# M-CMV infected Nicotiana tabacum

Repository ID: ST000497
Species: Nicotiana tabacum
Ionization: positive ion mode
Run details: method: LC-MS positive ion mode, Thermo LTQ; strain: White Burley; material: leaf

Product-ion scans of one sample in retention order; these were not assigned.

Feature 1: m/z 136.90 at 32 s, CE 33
80.81 156
88.85 52
89.90 87
90.93 50
92.97 459
95.00 44
99.98 36
104.99 21
108.10 105
108.97 168
117.82 437
118.90 244
137.01 999

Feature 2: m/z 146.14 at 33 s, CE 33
71.83 422
74.87 231
112.05 130
129.03 999

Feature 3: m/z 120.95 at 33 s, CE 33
102.04 56
102.74 999

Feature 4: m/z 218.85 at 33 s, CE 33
200.93 999
218.78 486

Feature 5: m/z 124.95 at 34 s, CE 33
84.89 78
92.86 122
96.88 46
106.85 999
124.98 632

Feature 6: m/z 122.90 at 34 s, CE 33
104.86 999
122.89 62

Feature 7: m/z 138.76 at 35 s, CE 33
92.90 86
120.77 999
139.02 153

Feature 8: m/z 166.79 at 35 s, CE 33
120.96 62
134.95 83
148.70 999
166.91 40

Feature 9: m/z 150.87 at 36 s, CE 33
123.07 56
132.84 999
150.80 85

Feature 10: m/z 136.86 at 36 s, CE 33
90.83 42
93.00 205
94.97 87
108.07 49
108.88 116
117.91 999
118.90 174
137.03 444

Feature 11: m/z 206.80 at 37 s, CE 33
122.72 999

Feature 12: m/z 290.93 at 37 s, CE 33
206.92 999

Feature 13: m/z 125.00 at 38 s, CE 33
105.85 11
106.80 76
124.85 999

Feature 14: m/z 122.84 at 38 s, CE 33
122.92 999

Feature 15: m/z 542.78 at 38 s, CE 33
290.98 160
374.90 50
458.66 999

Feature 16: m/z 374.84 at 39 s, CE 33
290.82 999

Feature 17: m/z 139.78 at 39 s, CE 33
69.06 1
78.02 1
94.03 1
94.95 4
121.99 11
139.79 999

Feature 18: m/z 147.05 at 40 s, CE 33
129.85 999

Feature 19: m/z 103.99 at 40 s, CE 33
103.96 999

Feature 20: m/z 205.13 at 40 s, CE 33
169.44 158
170.11 273
186.02 102
187.04 999
187.87 45

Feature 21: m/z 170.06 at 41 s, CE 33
73.82 112
77.81 327
88.85 98
102.02 151
122.87 103
133.06 44
134.05 57
141.03 581
142.14 144
150.96 288
151.98 999
153.08 58

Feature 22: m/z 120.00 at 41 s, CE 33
73.83 969
101.98 999
119.91 473

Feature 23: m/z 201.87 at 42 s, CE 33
112.99 61
129.03 96
129.97 42
131.07 183
145.00 44
151.15 41
155.13 111
156.12 129
157.09 41
159.06 86
168.90 374
169.97 64
173.00 77
174.16 94
183.12 833
184.20 370
185.18 999

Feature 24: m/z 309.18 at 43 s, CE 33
273.08 215
291.26 999

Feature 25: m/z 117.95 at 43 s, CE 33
86.92 89
99.88 589
101.01 65
117.97 999

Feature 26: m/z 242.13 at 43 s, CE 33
79.86 999

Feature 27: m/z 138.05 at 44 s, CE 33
90.92 27
93.02 6
108.74 18
118.93 75
120.10 12
137.98 999

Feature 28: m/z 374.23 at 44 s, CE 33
170.09 85
338.38 390
339.20 999
356.25 51
357.04 79

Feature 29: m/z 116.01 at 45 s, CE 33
69.89 287
115.93 999

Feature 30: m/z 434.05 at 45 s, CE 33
255.04 504
416.20 151
416.89 999

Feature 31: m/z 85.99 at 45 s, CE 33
85.13 47
86.00 999

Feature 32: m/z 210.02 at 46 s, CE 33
193.09 999

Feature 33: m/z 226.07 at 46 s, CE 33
102.82 212
123.98 999
124.97 60

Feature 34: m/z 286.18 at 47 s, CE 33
123.93 999

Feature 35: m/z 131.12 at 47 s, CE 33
113.97 999
130.97 179

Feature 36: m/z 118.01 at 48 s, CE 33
100.00 200
101.05 898
117.95 999

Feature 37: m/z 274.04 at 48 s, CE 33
199.06 999

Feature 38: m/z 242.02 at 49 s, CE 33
79.95 44
189.04 143
206.25 44
206.96 126
223.27 51
224.16 999
225.03 220

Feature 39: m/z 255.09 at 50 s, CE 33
122.99 999

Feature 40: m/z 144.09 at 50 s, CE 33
83.90 999
124.92 47
144.03 353
